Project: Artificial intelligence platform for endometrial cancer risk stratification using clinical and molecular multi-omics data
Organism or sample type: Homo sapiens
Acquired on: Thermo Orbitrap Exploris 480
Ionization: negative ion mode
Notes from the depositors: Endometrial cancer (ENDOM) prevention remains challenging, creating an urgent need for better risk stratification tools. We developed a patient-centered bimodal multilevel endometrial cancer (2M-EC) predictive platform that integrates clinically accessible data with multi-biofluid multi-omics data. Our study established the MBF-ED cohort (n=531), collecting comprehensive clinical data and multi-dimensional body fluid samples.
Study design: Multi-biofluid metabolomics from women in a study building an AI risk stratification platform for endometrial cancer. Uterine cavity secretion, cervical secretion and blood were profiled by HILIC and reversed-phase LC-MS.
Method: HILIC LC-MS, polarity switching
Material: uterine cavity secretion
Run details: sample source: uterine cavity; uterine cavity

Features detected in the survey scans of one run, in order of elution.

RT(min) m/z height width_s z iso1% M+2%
2.92 375.051 1.5e6 11 - - -
2.92 685.528 7.8e5 9 - - -
2.92 75.516 7.4e5 9 - - -
2.92 449.255 5.8e5 9 - - -
2.92 477.262 5.2e5 10 - - -
2.92 499.246 5.2e5 5 - - -
2.92 177.040 5.1e5 7 - - -
2.92 111.031 5.0e5 5 - - -
2.92 499.656 4.8e5 4 - - -
2.92 219.077 4.7e5 7 - - -
2.92 623.437 4.4e5 6 - - -
2.92 74.940 4.1e5 17 - - -
2.92 250.072 4.0e5 22 - - -
2.92 355.261 3.8e5 5 - - -
2.92 497.288 3.2e5 8 - - -
2.92 321.220 3.2e5 10 - - -
2.94 215.014 4.1e6 25 - - -
2.94 171.008 3.7e6 7 - - -
2.94 117.056 3.5e6 13 - - -
2.94 92.025 3.4e6 8 1 10 -
2.94 136.028 1.9e6 5 - - -
2.94 555.272 1.7e6 6 - - -
2.94 345.231 1.6e6 10 1 28 -
2.94 173.005 1.4e6 7 - - -
2.94 437.327 1.1e6 11 1 35 -
2.94 638.394 8.4e5 5 - - -
2.94 192.990 6.6e5 8 - - -
2.94 330.481 5.9e5 11 - - -
2.94 177.023 5.8e5 9 - - -
2.94 836.673 5.6e5 5 - - -
2.94 944.511 5.6e5 14 - - -
2.94 498.991 5.3e5 10 - - -
2.94 464.986 5.3e5 5 - - -
2.94 371.038 5.2e5 3 - - -
2.94 231.028 5.1e5 10 - - -
2.94 947.006 5.0e5 5 - - -
2.94 243.027 4.4e5 6 - - -
2.94 245.078 3.6e5 6 - - -
2.94 495.405 3.5e5 5 - - -
2.94 331.249 3.3e5 7 - - -
